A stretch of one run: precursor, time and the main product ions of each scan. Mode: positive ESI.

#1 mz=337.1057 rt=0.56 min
(337.104, 100) | (335.165, 5) | (335.007, 6) | (328.993, 4) | (321.198, 7) | (319.943, 8) | (314.868, 8) | (297.013, 7) | (294.980, 4) | (293.100, 5) |
(287.152, 7) | (280.041, 5) | (261.093, 5) | (256.031, 5) | (246.921, 6) | (237.745, 4) | (237.110, 6) | (235.992, 6) | (225.026, 8) | (188.031, 5) |
(183.997, 4) | (180.968, 4) | (176.999, 4) | (161.014, 8) | (156.006, 6) | (124.951, 6) | (120.086, 12) | (95.062, 7)

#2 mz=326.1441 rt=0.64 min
(305.989, 3) | (304.011, 3) | (303.282, 4) | (285.183, 4) | (283.139, 5) | (280.869, 4) | (276.067, 3) | (275.952, 4) | (267.263, 5) | (263.902, 5) |
(255.063, 4) | (241.030, 3) | (223.008, 4) | (204.989, 4) | (203.022, 5) | (193.042, 4) | (182.977, 3) | (181.093, 12) | (181.057, 4) | (180.803, 4) |
(180.090, 100) | (163.059, 6) | (142.983, 5) | (140.068, 5) | (136.034, 3) | (116.043, 5) | (112.112, 4) | (109.073, 5)

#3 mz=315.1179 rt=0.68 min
(303.898, 6) | (300.724, 7) | (281.293, 7) | (277.082, 6) | (271.076, 4) | (268.004, 5) | (263.899, 6) | (259.118, 7) | (255.077, 5) | (250.026, 6) |
(247.000, 7) | (244.055, 6) | (236.881, 5) | (227.057, 6) | (225.222, 4) | (205.019, 10) | (195.068, 11) | (177.068, 8) | (153.055, 13) | (150.055, 6) |
(149.060, 100) | (138.993, 5) | (137.988, 4) | (136.061, 6) | (127.123, 7) | (122.027, 5) | (111.076, 5) | (105.031, 5)

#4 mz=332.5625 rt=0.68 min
(330.039, 5) | (328.025, 4) | (319.012, 6) | (292.959, 5) | (287.189, 7) | (254.153, 6) | (243.135, 5) | (238.038, 5) | (237.059, 6) | (233.075, 5) |
(231.047, 8) | (216.032, 5) | (212.102, 6) | (203.022, 4) | (187.064, 5) | (160.002, 5) | (149.056, 11) | (140.045, 7) | (137.065, 6) | (136.062, 72) |
(135.090, 4) | (123.057, 100) | (123.030, 7) | (99.118, 4) | (97.029, 5) | (97.010, 5) | (89.059, 5) | (80.049, 7)

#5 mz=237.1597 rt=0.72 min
(237.158, 100) | (230.040, 3) | (221.136, 3) | (220.134, 30) | (220.082, 5) | (213.921, 3) | (205.142, 6) | (202.944, 3) | (194.046, 4) | (179.072, 3) |
(178.110, 3) | (174.990, 4) | (173.041, 3) | (165.081, 4) | (165.024, 4) | (149.059, 3) | (139.073, 3) | (130.043, 3) | (129.101, 5) | (128.065, 5) |
(120.081, 7) | (107.052, 15) | (99.047, 4) | (98.062, 5) | (83.984, 5)

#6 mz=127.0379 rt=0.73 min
(127.039, 100) | (104.031, 8) | (98.058, 6) | (85.965, 6) | (84.962, 55) | (84.041, 5)

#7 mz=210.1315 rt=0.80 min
(210.129, 100) | (199.951, 28) | (193.091, 18) | (191.077, 27) | (188.127, 24) | (188.049, 25) | (186.995, 16) | (186.965, 36) | (186.061, 25) | (184.963, 59) |
(181.033, 20) | (177.048, 19) | (171.063, 25) | (164.929, 16) | (150.069, 45) | (149.058, 22) | (146.055, 23) | (133.036, 19) | (113.958, 21) | (107.048, 23) |
(105.033, 25) | (97.991, 18) | (95.085, 27) | (84.963, 21)

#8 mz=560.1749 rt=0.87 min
(469.677, 4) | (437.053, 5) | (399.126, 8) | (398.116, 13) | (382.107, 7) | (381.114, 17) | (373.673, 6) | (372.095, 4) | (354.092, 6) | (348.056, 6) |
(342.011, 4) | (333.923, 5) | (328.079, 5) | (313.939, 5) | (292.056, 4) | (290.014, 6) | (273.899, 5) | (272.005, 5) | (236.029, 4) | (222.063, 6) |
(220.061, 19) | (211.047, 6) | (203.055, 9) | (202.052, 100) | (170.976, 7) | (138.059, 4) | (122.094, 17) | (122.024, 5)

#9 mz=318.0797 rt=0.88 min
(318.081, 12) | (316.056, 7) | (315.072, 13) | (314.075, 14) | (313.069, 20) | (311.036, 10) | (311.003, 8) | (295.987, 8) | (295.066, 100) | (293.023, 19) |
(291.058, 6) | (290.058, 20) | (277.051, 11) | (274.036, 7) | (272.048, 41) | (257.103, 10) | (254.038, 25) | (240.053, 8) | (195.040, 7) | (193.120, 7) |
(188.038, 13) | (180.966, 7) | (172.040, 10) | (171.961, 16) | (154.035, 6) | (153.949, 6) | (150.065, 9) | (139.038, 9)

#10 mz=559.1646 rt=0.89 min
(559.170, 11) | (494.065, 8) | (470.554, 6) | (462.141, 6) | (449.010, 6) | (398.124, 9) | (398.090, 7) | (387.103, 7) | (381.111, 29) | (379.676, 6) |
(379.074, 6) | (372.103, 15) | (343.059, 6) | (331.213, 9) | (296.050, 8) | (290.063, 7) | (290.021, 12) | (276.015, 9) | (253.998, 7) | (228.002, 8) |
(220.065, 37) | (203.062, 9) | (202.051, 100) | (200.039, 7) | (189.968, 6) | (153.945, 10) | (122.094, 43) | (84.089, 6)

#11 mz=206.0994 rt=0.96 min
(189.076, 16) | (188.072, 100) | (176.094, 2) | (170.055, 7) | (159.095, 4) | (147.061, 2) | (146.061, 30) | (144.081, 14) | (143.077, 2) | (132.076, 3) |
(130.063, 3) | (119.067, 4) | (118.061, 10) | (88.038, 2)

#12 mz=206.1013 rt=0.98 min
(189.073, 16) | (188.071, 100) | (188.003, 7) | (171.009, 3) | (170.057, 2) | (170.028, 2) | (165.112, 2) | (159.091, 7) | (157.019, 2) | (147.064, 2) |
(146.061, 31) | (144.080, 7) | (144.058, 2) | (143.075, 4) | (132.080, 6) | (127.057, 2) | (118.065, 10) | (115.052, 2)

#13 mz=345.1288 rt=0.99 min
(345.129, 100) | (338.888, 7) | (321.167, 6) | (316.055, 7) | (309.893, 8) | (305.026, 6) | (285.112, 10) | (284.125, 11) | (277.129, 9) | (259.120, 6) |
(252.089, 10) | (243.980, 9) | (242.090, 10) | (234.149, 9) | (228.910, 8) | (216.101, 7) | (216.030, 7) | (212.901, 6) | (189.969, 7) | (176.986, 7) |
(164.072, 9) | (163.080, 27) | (162.088, 9) | (158.977, 5) | (158.069, 5) | (155.940, 7) | (151.063, 9) | (123.054, 8)

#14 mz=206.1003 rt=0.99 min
(196.878, 3) | (195.785, 3) | (189.074, 23) | (188.072, 100) | (185.030, 4) | (182.037, 3) | (161.018, 2) | (159.089, 5) | (147.066, 5) | (146.060, 26) |
(145.067, 2) | (144.084, 7) | (144.041, 4) | (143.071, 3) | (142.064, 2) | (140.050, 2) | (132.080, 8) | (119.067, 3) | (118.065, 12) | (117.069, 2) |
(115.052, 3) | (105.019, 2) | (86.991, 3)

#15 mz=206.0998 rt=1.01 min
(201.098, 3) | (197.061, 3) | (197.024, 2) | (190.960, 2) | (189.111, 2) | (189.075, 17) | (188.070, 100) | (177.063, 3) | (170.056, 7) | (167.032, 3) |
(165.117, 2) | (165.005, 3) | (160.077, 2) | (159.090, 8) | (147.061, 2) | (146.061, 25) | (146.036, 3) | (144.082, 16) | (143.988, 2) | (143.965, 3) |
(143.072, 5) | (142.062, 2) | (138.965, 2) | (132.081, 3) | (118.063, 6) | (115.058, 4) | (100.979, 2) | (84.959, 3)

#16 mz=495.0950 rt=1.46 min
(463.066, 6) | (410.986, 4) | (380.975, 5) | (363.061, 6) | (362.063, 16) | (361.060, 100) | (343.047, 7) | (337.110, 4) | (331.030, 4) | (325.005, 4) |
(309.116, 5) | (292.198, 5) | (276.032, 4) | (263.044, 4) | (246.036, 5) | (245.036, 33) | (227.027, 12) | (215.022, 4) | (209.012, 18) | (202.049, 6) |
(201.042, 9) | (200.136, 4) | (186.023, 4) | (183.031, 19) | (179.001, 4) | (165.022, 6) | (143.006, 4) | (141.079, 4)

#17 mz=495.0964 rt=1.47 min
(470.994, 6) | (414.996, 7) | (396.995, 6) | (391.014, 5) | (384.078, 5) | (362.063, 14) | (361.059, 100) | (347.045, 6) | (343.018, 9) | (341.338, 6) |
(334.958, 7) | (331.219, 7) | (324.052, 5) | (263.017, 6) | (257.972, 6) | (255.009, 6) | (245.033, 48) | (236.877, 6) | (227.030, 6) | (221.016, 6) |
(210.017, 5) | (201.042, 8) | (194.998, 5) | (185.013, 5) | (183.030, 11) | (164.997, 5) | (155.984, 5) | (138.062, 6)

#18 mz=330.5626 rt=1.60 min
(311.926, 3) | (300.036, 14) | (284.023, 3) | (283.037, 3) | (282.027, 41) | (264.019, 7) | (256.048, 17) | (254.032, 9) | (246.005, 3) | (245.045, 4) |
(238.039, 14) | (236.026, 4) | (228.056, 8) | (221.028, 3) | (220.031, 7) | (210.044, 9) | (208.061, 33) | (208.021, 4) | (202.021, 6) | (192.038, 4) |
(191.053, 5) | (190.050, 16) | (174.025, 5) | (163.062, 7) | (162.055, 100) | (149.059, 16) | (121.097, 3) | (116.051, 5)

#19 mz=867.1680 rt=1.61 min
(662.111, 6) | (661.128, 9) | (660.112, 37) | (560.073, 3) | (530.009, 3) | (472.078, 5) | (471.071, 33) | (457.060, 5) | (455.063, 5) | (454.064, 34) |
(453.063, 100) | (300.036, 7) | (286.022, 3) | (282.029, 40) | (273.025, 4) | (265.026, 3) | (264.019, 20) | (256.052, 7) | (246.012, 10) | (238.039, 4) |
(236.021, 3) | (223.973, 3) | (220.031, 10) | (210.043, 5) | (208.057, 7) | (202.020, 5) | (174.024, 4) | (162.056, 3)

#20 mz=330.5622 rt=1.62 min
(300.038, 15) | (283.027, 6) | (282.030, 42) | (281.998, 4) | (268.025, 3) | (264.019, 16) | (257.060, 3) | (256.050, 20) | (247.012, 3) | (241.260, 3) |
(238.038, 7) | (236.041, 6) | (228.053, 6) | (220.030, 6) | (214.036, 3) | (210.051, 4) | (209.040, 3) | (208.059, 27) | (202.021, 7) | (192.034, 13) |
(191.052, 7) | (190.051, 23) | (171.094, 4) | (163.059, 7) | (162.055, 100) | (149.058, 10) | (134.059, 4) | (129.128, 3)

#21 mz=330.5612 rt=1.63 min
(306.051, 6) | (300.036, 16) | (293.168, 6) | (283.999, 6) | (283.031, 12) | (282.030, 60) | (281.933, 6) | (273.025, 9) | (264.018, 31) | (256.050, 17) |
(238.034, 7) | (236.034, 10) | (229.057, 6) | (220.031, 8) | (218.010, 7) | (210.045, 18) | (209.068, 12) | (208.062, 26) | (200.004, 6) | (192.032, 10) |
(190.051, 29) | (174.021, 13) | (164.063, 6) | (163.057, 9) | (162.055, 100) | (149.061, 22) | (144.048, 11) | (85.103, 6)

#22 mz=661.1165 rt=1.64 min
(555.497, 5) | (514.409, 5) | (472.573, 7) | (472.078, 5) | (471.073, 29) | (465.505, 6) | (463.020, 5) | (462.453, 4) | (459.077, 6) | (455.058, 11) |
(454.041, 6) | (454.018, 6) | (453.209, 5) | (453.062, 100) | (447.485, 5) | (411.075, 6) | (359.031, 4) | (300.044, 7) | (282.029, 50) | (264.019, 9) |
(256.051, 15) | (254.032, 5) | (252.024, 10) | (239.020, 5) | (209.069, 6) | (202.012, 5) | (190.051, 9) | (162.056, 12)

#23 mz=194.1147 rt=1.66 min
(194.118, 100) | (184.020, 5) | (178.020, 4) | (172.100, 9) | (170.027, 6) | (163.057, 7) | (162.052, 11) | (162.034, 8) | (161.047, 5) | (158.972, 9) |
(136.046, 6) | (135.045, 21) | (133.096, 6) | (123.968, 8) | (116.973, 7) | (116.005, 4) | (113.968, 7) | (109.964, 8) | (98.987, 5) | (89.062, 9) |
(88.001, 6)

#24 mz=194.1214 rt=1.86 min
(190.960, 32) | (189.968, 36) | (176.044, 43) | (170.978, 53) | (154.940, 36) | (150.026, 30) | (135.037, 77) | (112.990, 38) | (98.976, 100)

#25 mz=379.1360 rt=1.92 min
(379.134, 100) | (355.217, 9) | (352.020, 9) | (351.423, 9) | (333.863, 9) | (331.217, 12) | (313.212, 10) | (308.062, 10) | (302.362, 10) | (287.101, 8) |
(286.096, 14) | (283.099, 21) | (280.127, 12) | (273.062, 9) | (232.049, 9) | (226.973, 8) | (218.100, 8) | (217.093, 12) | (217.067, 9) | (216.086, 17) |
(209.028, 8) | (204.086, 9) | (199.134, 8) | (184.012, 11) | (171.152, 7) | (129.057, 11) | (127.034, 20) | (95.063, 12)

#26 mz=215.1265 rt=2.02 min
(215.127, 100) | (205.007, 8) | (196.102, 8) | (193.011, 8) | (192.998, 6) | (191.973, 7) | (184.061, 7) | (167.074, 8) | (157.848, 5) | (151.035, 9) |
(151.016, 7) | (147.006, 11) | (121.066, 7) | (97.035, 9) | (83.087, 6)

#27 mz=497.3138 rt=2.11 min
(497.308, 100) | (495.241, 6) | (489.750, 9) | (473.828, 5) | (459.104, 5) | (450.972, 6) | (448.993, 6) | (445.017, 5) | (427.044, 6) | (426.931, 5) |
(413.035, 6) | (401.811, 6) | (393.869, 5) | (378.264, 17) | (377.252, 13) | (362.245, 6) | (352.125, 6) | (340.944, 9) | (228.928, 6) | (228.121, 4) |
(220.124, 5) | (171.142, 7) | (169.137, 4) | (148.045, 5) | (147.045, 6) | (141.062, 5) | (130.139, 6) | (129.137, 5)

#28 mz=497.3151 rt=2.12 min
(497.311, 100) | (495.237, 6) | (487.104, 6) | (457.970, 7) | (455.743, 5) | (431.031, 6) | (423.005, 8) | (405.274, 5) | (384.662, 6) | (378.849, 6) |
(378.262, 7) | (377.257, 8) | (368.146, 6) | (362.246, 14) | (360.230, 6) | (350.064, 7) | (337.106, 9) | (336.150, 7) | (331.210, 6) | (270.044, 5) |
(221.075, 7) | (213.122, 8) | (204.101, 10) | (178.090, 6) | (157.098, 6) | (132.005, 9) | (130.140, 6) | (117.061, 7)

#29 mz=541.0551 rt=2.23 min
(273.030, 8) | (272.035, 19) | (271.987, 2) | (271.032, 100) | (177.976, 3) | (157.012, 4) | (156.012, 53) | (92.051, 3)

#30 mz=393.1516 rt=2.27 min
(393.148, 100) | (375.137, 10) | (369.001, 6) | (363.008, 6) | (349.203, 5) | (336.956, 6) | (321.029, 5) | (301.111, 12) | (300.110, 65) | (277.168, 8) |
(271.041, 8) | (258.094, 7) | (257.858, 7) | (250.944, 6) | (246.099, 17) | (242.050, 7) | (241.093, 14) | (240.090, 35) | (240.047, 11) | (235.146, 6) |
(232.095, 5) | (230.108, 13) | (217.090, 12) | (216.089, 86) | (215.009, 6) | (204.085, 14) | (202.070, 12) | (180.083, 6)

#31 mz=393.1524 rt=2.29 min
(393.148, 100) | (391.006, 7) | (377.313, 8) | (350.220, 8) | (333.137, 16) | (323.933, 9) | (320.145, 11) | (304.905, 8) | (301.106, 14) | (300.113, 35) |
(246.095, 9) | (241.090, 8) | (240.090, 32) | (237.121, 8) | (235.148, 7) | (234.072, 7) | (233.042, 8) | (231.137, 7) | (231.056, 6) | (230.098, 12) |
(229.105, 13) | (226.072, 8) | (217.097, 7) | (216.089, 68) | (204.084, 11) | (178.095, 6) | (131.118, 8) | (121.033, 7)

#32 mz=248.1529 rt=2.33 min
(248.153, 69) | (240.142, 4) | (239.106, 3) | (230.208, 6) | (229.202, 31) | (227.150, 6) | (226.095, 14) | (225.091, 100) | (212.175, 6) | (211.073, 4) |
(210.068, 7) | (207.084, 4) | (179.088, 3) | (172.144, 2) | (163.038, 4) | (156.124, 4) | (155.118, 48) | (131.050, 6) | (129.138, 8) | (120.057, 9) |
(119.049, 14) | (115.107, 2) | (113.070, 7) | (112.112, 8) | (107.050, 4) | (91.055, 3) | (84.082, 4)

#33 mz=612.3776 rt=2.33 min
(610.274, 10) | (555.301, 7) | (521.962, 7) | (520.559, 10) | (509.007, 6) | (501.364, 7) | (501.011, 7) | (495.294, 46) | (482.968, 7) | (479.276, 7) |
(476.803, 6) | (468.807, 6) | (466.278, 6) | (465.445, 6) | (461.377, 6) | (460.439, 7) | (455.115, 7) | (404.809, 6) | (354.191, 6) | (294.050, 6) |
(225.096, 16) | (210.087, 6) | (193.056, 6) | (170.030, 6) | (133.047, 6) | (119.090, 6) | (118.086, 100) | (110.078, 8)

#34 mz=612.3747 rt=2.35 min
(612.380, 29) | (609.321, 6) | (591.224, 7) | (562.482, 5) | (529.071, 5) | (509.724, 7) | (497.291, 8) | (496.305, 10) | (495.294, 38) | (494.221, 5) |
(478.294, 5) | (469.890, 6) | (466.263, 7) | (463.437, 5) | (428.284, 5) | (411.128, 5) | (359.224, 5) | (351.163, 5) | (348.995, 8) | (300.011, 6) |
(283.091, 8) | (227.074, 6) | (226.092, 5) | (206.121, 9) | (191.974, 6) | (155.116, 6) | (119.091, 11) | (118.086, 100)

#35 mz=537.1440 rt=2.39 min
(412.102, 3) | (391.089, 2) | (390.096, 25) | (389.090, 71) | (373.087, 2) | (372.084, 13) | (372.042, 2) | (371.080, 79) | (371.035, 5) | (363.120, 2) |
(260.053, 3) | (259.050, 25) | (243.043, 3) | (242.038, 8) | (241.039, 100) | (224.031, 10) | (223.028, 93) | (213.050, 3) | (206.025, 5) | (205.018, 33) |
(203.002, 2) | (188.009, 3) | (187.008, 9)

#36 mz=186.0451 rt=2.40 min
(186.045, 27) | (181.951, 4) | (175.011, 2) | (174.071, 3) | (169.016, 8) | (167.128, 3) | (167.066, 4) | (163.040, 3) | (159.965, 2) | (154.995, 2) |
(151.009, 4) | (150.055, 2) | (149.060, 48) | (132.996, 8) | (132.026, 6) | (127.981, 5) | (122.069, 5) | (121.065, 100) | (107.049, 18) | (102.062, 3) |
(93.072, 11) | (84.959, 2)

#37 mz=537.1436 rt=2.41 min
(535.097, 9) | (523.270, 5) | (503.237, 4) | (440.124, 4) | (418.049, 6) | (412.113, 5) | (390.096, 23) | (390.051, 4) | (389.088, 69) | (389.043, 4) |
(372.082, 17) | (371.083, 58) | (345.125, 4) | (332.078, 4) | (323.936, 4) | (305.097, 4) | (298.067, 4) | (269.029, 4) | (259.045, 21) | (251.234, 4) |
(242.044, 23) | (241.040, 100) | (230.027, 4) | (224.028, 14) | (223.029, 77) | (205.019, 29) | (187.007, 21) | (149.058, 5)

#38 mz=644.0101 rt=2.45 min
(644.014, 100) | (622.040, 9) | (600.001, 10) | (593.103, 12) | (585.999, 9) | (558.047, 13) | (549.998, 8) | (537.138, 10) | (531.707, 9) | (531.218, 10) |
(528.151, 10) | (525.443, 8) | (491.127, 10) | (485.767, 11) | (470.517, 8) | (464.531, 9) | (416.477, 9) | (400.766, 9) | (375.979, 10) | (368.146, 9) |
(328.147, 13) | (317.085, 8) | (303.176, 9) | (252.114, 9) | (216.092, 10) | (207.110, 10) | (172.949, 11) | (129.099, 8)

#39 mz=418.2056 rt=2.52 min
(418.206, 69) | (399.188, 3) | (255.159, 2) | (254.160, 19) | (253.156, 97) | (238.135, 2) | (237.130, 16) | (236.129, 100) | (235.148, 4) | (228.082, 2) |
(165.054, 17) | (137.060, 3) | (124.048, 5) | (123.044, 59)

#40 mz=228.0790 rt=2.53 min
(228.080, 100) | (221.018, 8) | (215.024, 13) | (211.025, 5) | (209.123, 4) | (209.081, 5) | (203.001, 9) | (202.035, 4) | (201.055, 3) | (198.015, 6) |
(197.013, 27) | (186.957, 3) | (186.049, 4) | (185.072, 6) | (185.012, 3) | (181.955, 13) | (179.000, 18) | (176.066, 6) | (165.056, 12) | (163.077, 3) |
(161.990, 3) | (160.959, 4) | (146.019, 4) | (139.059, 4) | (128.952, 3) | (123.045, 43) | (114.091, 3) | (97.993, 7)

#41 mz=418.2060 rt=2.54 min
(418.207, 49) | (399.198, 2) | (336.933, 2) | (254.159, 15) | (253.155, 82) | (237.130, 16) | (236.129, 100) | (235.145, 6) | (166.055, 2) | (165.054, 14) |
(137.060, 3) | (124.048, 6) | (123.044, 60) | (89.107, 3)

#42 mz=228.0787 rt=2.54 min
(228.081, 100) | (221.012, 28) | (220.014, 7) | (215.016, 7) | (203.142, 12) | (203.001, 9) | (198.989, 8) | (197.014, 22) | (194.022, 8) | (193.079, 11) |
(192.008, 11) | (191.074, 9) | (184.018, 9) | (181.950, 10) | (180.979, 10) | (180.005, 12) | (179.003, 16) | (165.054, 19) | (160.991, 17) | (137.061, 10) |
(123.042, 35) | (84.961, 16) | (83.025, 9)

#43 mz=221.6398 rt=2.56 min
(207.119, 10) | (206.118, 47) | (200.098, 3) | (149.065, 2) | (139.098, 2) | (121.066, 11) | (108.053, 8) | (107.050, 100)

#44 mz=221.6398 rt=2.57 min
(207.120, 6) | (206.118, 53) | (149.061, 8) | (121.066, 11) | (108.053, 7) | (107.050, 100) | (100.078, 5)

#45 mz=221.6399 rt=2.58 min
(207.121, 6) | (206.119, 52) | (149.060, 3) | (121.064, 9) | (108.053, 7) | (107.049, 100) | (100.075, 3)

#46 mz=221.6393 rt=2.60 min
(215.020, 3) | (213.156, 3) | (207.124, 9) | (206.118, 33) | (206.091, 4) | (200.964, 2) | (200.000, 3) | (199.053, 3) | (198.959, 4) | (192.055, 4) |
(179.188, 3) | (171.056, 3) | (158.969, 3) | (155.977, 3) | (153.126, 2) | (149.061, 6) | (124.979, 2) | (121.068, 5) | (109.054, 3) | (108.852, 2) |
(108.056, 6) | (107.049, 100) | (105.038, 3) | (84.965, 2)

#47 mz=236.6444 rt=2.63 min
(233.105, 7) | (212.964, 6) | (206.185, 6) | (206.118, 28) | (199.116, 8) | (183.015, 7) | (181.085, 6) | (179.071, 6) | (170.985, 6) | (169.931, 9) |
(167.066, 9) | (162.043, 7) | (155.124, 6) | (154.096, 7) | (151.078, 7) | (145.987, 10) | (145.098, 7) | (138.061, 31) | (137.059, 100) | (125.038, 8) |
(122.037, 15) | (121.064, 7) | (112.991, 12) | (107.051, 61) | (107.032, 15) | (95.090, 6) | (94.041, 10) | (74.931, 8)

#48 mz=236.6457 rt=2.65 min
(231.935, 5) | (231.012, 4) | (224.141, 4) | (223.161, 5) | (223.070, 5) | (219.022, 5) | (207.121, 5) | (206.118, 16) | (197.013, 4) | (186.911, 5) |
(183.916, 5) | (179.068, 5) | (178.075, 5) | (170.222, 3) | (168.922, 5) | (164.982, 5) | (146.154, 5) | (144.979, 5) | (137.089, 4) | (137.060, 100) |
(122.036, 4) | (121.062, 8) | (109.056, 4) | (109.044, 4) | (108.053, 4) | (107.087, 5) | (107.049, 71) | (100.076, 4)

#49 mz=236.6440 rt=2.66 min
(235.112, 6) | (233.142, 7) | (230.042, 7) | (229.037, 6) | (221.145, 7) | (219.100, 5) | (213.997, 11) | (207.058, 5) | (206.120, 27) | (201.913, 5) |
(181.000, 6) | (179.067, 5) | (170.919, 6) | (154.101, 9) | (144.962, 9) | (137.060, 100) | (131.046, 5) | (108.052, 6) | (107.049, 41)

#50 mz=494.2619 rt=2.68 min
(494.267, 100) | (467.278, 12) | (467.211, 11) | (466.308, 8) | (441.111, 8) | (428.960, 8) | (415.439, 11) | (413.503, 10) | (413.207, 10) | (406.981, 8) |
(397.298, 11) | (391.087, 10) | (379.030, 8) | (375.048, 15) | (372.000, 10) | (357.216, 8) | (337.213, 11) | (335.043, 10) | (308.157, 11) | (248.060, 8) |
(224.051, 8) | (205.152, 12) | (181.023, 8) | (168.111, 8) | (155.114, 9) | (147.043, 8) | (127.074, 9) | (108.056, 8)

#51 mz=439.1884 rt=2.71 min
(437.238, 13) | (422.168, 18) | (422.053, 10) | (419.306, 10) | (394.165, 18) | (368.066, 10) | (324.098, 15) | (323.091, 100) | (296.105, 14) | (291.061, 9) |
(281.081, 19) | (277.191, 13) | (277.022, 12) | (265.086, 14) | (263.070, 18) | (262.028, 9) | (256.061, 20) | (253.185, 12) | (237.095, 19) | (213.009, 14) |
(208.044, 9) | (206.116, 19) | (205.132, 10) | (202.059, 18) | (201.055, 59) | (162.056, 12) | (112.113, 11) | (89.104, 10)

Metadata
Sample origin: Homo sapiens
Acquired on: impact
Study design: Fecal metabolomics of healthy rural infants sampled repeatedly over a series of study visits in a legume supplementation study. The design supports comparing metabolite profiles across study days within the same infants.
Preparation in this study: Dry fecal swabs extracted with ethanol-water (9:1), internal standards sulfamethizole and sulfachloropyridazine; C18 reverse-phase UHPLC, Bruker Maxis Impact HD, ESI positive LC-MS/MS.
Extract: ethanol-water (9:1)
Method: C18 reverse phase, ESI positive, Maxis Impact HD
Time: day 18
Material: feces
Clinical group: healthy
Data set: Malawi Legume Study
